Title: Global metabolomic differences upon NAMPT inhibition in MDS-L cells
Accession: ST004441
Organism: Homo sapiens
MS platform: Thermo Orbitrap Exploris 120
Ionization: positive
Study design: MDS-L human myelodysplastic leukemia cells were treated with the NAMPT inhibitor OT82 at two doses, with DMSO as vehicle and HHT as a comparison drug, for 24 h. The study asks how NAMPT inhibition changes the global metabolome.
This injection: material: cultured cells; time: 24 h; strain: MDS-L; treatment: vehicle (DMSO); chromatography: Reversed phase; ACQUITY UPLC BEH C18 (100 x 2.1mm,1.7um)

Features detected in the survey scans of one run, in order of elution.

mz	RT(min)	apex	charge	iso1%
652.849	0.63	1.4e5	-	-
383.204	0.63	1.3e5	-	-
753.334	0.63	1.0e5	-	-
258.899	0.63	3.0e5	-	-
168.147	0.63	2.9e5	-	-
193.131	0.63	1.5e5	-	-
365.194	0.64	4.8e5	-	-
238.967	0.64	2.6e5	-	-
185.990	0.64	2.1e5	-	-
218.186	0.64	1.6e5	-	-
614.300	0.64	3.4e5	-	-
207.972	0.64	2.3e5	-	-
215.223	0.65	4.9e5	-	-
246.868	0.65	4.7e5	-	-
441.189	0.65	4.0e5	-	-
350.832	0.65	3.9e5	-	-
89.107	0.65	2.1e5	-	-
582.274	0.65	1.6e5	-	-
263.146	0.65	1.3e5	-	-
348.814	0.65	4.2e5	-	-
150.932	0.65	4.1e5	-	-
468.746	0.65	4.0e5	-	-
274.043	0.65	3.5e5	-	-
72.081	0.65	2.6e5	-	-
614.602	0.66	5.0e5	-	-
192.126	0.66	4.8e5	-	-
458.697	0.66	4.8e5	-	-
524.708	0.66	4.7e5	-	-
328.802	0.66	4.0e5	-	-
516.656	0.66	3.8e5	-	-
514.659	0.66	3.7e5	-	-
526.705	0.66	3.6e5	-	-
640.625	0.66	3.1e5	-	-
285.996	0.66	3.1e5	-	-
582.667	0.66	3.0e5	-	-
522.711	0.66	2.8e5	-	-
562.634	0.66	2.6e5	-	-
642.622	0.66	2.5e5	-	-
700.581	0.66	2.0e5	-	-
580.671	0.66	1.8e5	-	-
360.788	0.66	1.3e5	-	-
112.896	0.66	5.0e5	-	-
674.557	0.66	4.6e5	-	-
554.646	0.66	4.1e5	-	-
98.920	0.66	3.0e5	-	-
734.513	0.66	2.9e5	-	-
222.029	0.66	2.8e5	-	-
266.011	0.66	2.2e5	-	-
114.893	0.66	1.9e5	-	-
288.769	0.66	1.8e5	-	-
202.856	0.66	1.8e5	-	-
698.584	0.66	1.3e5	-	-
306.823	0.66	1.2e5	-	-
726.481	0.66	4.8e5	-	-
214.836	0.66	4.8e5	-	-
590.609	0.66	4.7e5	-	-
798.417	0.66	4.6e5	-	-
416.733	0.66	4.6e5	-	-
532.650	0.66	4.6e5	-	-
624.541	0.66	4.5e5	-	-
620.547	0.66	4.2e5	-	-
240.860	0.66	4.2e5	-	-
648.568	0.66	4.2e5	-	-
212.839	0.66	4.1e5	-	-
786.437	0.66	4.1e5	-	-
740.459	0.66	4.0e5	-	-
628.599	0.66	4.0e5	-	-
682.500	0.66	3.9e5	-	-
142.901	0.66	3.8e5	-	-
646.570	0.66	3.7e5	-	-
800.414	0.66	3.7e5	-	-
502.633	0.66	3.7e5	-	-
778.449	0.66	3.6e5	-	-
796.419	0.66	3.6e5	-	-
748.511	0.66	3.6e5	-	-
842.446	0.66	3.5e5	-	-
650.565	0.66	3.4e5	-	-
626.538	0.66	3.4e5	-	-
602.576	0.66	3.2e5	-	-
706.526	0.66	3.1e5	-	-
846.439	0.66	3.1e5	-	-
720.489	0.66	3.0e5	-	-
844.443	0.66	3.0e5	-	-
554.602	0.66	3.0e5	-	-
612.561	0.66	2.9e5	-	-
510.621	0.66	2.9e5	-	-
452.662	0.66	2.8e5	-	-
358.774	0.66	2.7e5	-	-
694.546	0.66	2.7e5	-	-
568.579	0.66	2.6e5	-	-
636.587	0.66	2.6e5	-	-
708.523	0.66	2.5e5	-	-
716.576	0.66	2.5e5	-	-
746.514	0.66	2.5e5	-	-
678.505	0.66	2.4e5	-	-
592.606	0.66	2.4e5	-	-
866.426	0.66	2.4e5	-	-
596.664	0.66	2.4e5	-	-
864.430	0.66	2.2e5	-	-
728.478	0.66	2.2e5	-	-
